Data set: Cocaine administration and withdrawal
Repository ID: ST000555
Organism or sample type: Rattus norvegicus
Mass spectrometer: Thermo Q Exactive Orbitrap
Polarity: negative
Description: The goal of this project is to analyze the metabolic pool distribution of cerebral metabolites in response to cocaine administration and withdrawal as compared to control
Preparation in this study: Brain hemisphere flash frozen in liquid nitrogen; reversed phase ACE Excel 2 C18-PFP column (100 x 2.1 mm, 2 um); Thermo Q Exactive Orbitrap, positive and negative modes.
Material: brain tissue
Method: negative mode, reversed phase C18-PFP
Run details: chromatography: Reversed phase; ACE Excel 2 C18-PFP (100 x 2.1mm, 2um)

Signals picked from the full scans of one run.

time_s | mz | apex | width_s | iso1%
375 | 228.9 | 1.8e4 | 7 | -
375 | 199.1 | 1.2e4 | 18 | -
375 | 803.7 | 6.5e3 | 3 | -
375 | 356.7 | 3.3e4 | 5 | -
375 | 272.8 | 2.0e4 | 5 | -
375 | 440.0 | 9.2e3 | 5 | -
375 | 418.3 | 8.5e3 | 5 | -
375 | 755.1 | 8.0e3 | 1 | -
375 | 454.6 | 7.8e3 | 5 | -
375 | 498.7 | 7.7e3 | 3 | -
375 | 869.7 | 6.2e3 | 3 | 78
375 | 747.4 | 5.8e3 | 2 | -
375 | 766.2 | 5.6e3 | 3 | -
376 | 334.7 | 2.7e4 | 6 | 8
376 | 250.7 | 2.2e4 | 7 | -
376 | 506.8 | 1.7e4 | 5 | 20
376 | 824.8 | 1.4e4 | 3 | -
376 | 286.8 | 1.4e4 | 4 | -
376 | 612.9 | 1.4e4 | 4 | -
376 | 348.0 | 1.2e4 | 3 | -
376 | 378.7 | 1.2e4 | 5 | -
376 | 189.0 | 1.2e4 | 6 | -
376 | 389.8 | 1.0e4 | 3 | -
376 | 348.7 | 1.0e4 | 4 | -
376 | 264.7 | 9.6e3 | 6 | -
376 | 590.6 | 9.2e3 | 3 | -
376 | 167.0 | 9.1e3 | 14 | -
376 | 295.0 | 6.7e3 | 2 | -
376 | 484.6 | 2.8e4 | 4 | 10
376 | 440.6 | 2.3e4 | 6 | -
376 | 145.0 | 1.8e4 | 11 | -
376 | 370.8 | 1.2e4 | 5 | -
376 | 367.6 | 7.7e3 | 4 | -
376 | 436.9 | 7.3e3 | 5 | -
376 | 242.8 | 6.4e3 | 3 | -
376 | 206.9 | 5.5e3 | 8 | -
378 | 101.0 | 1.4e4 | 20 | -
380 | 350.7 | 6.1e3 | 5 | -
381 | 267.0 | 5.9e3 | 6 | -
385 | 95.0 | 1.0e4 | 32 | -
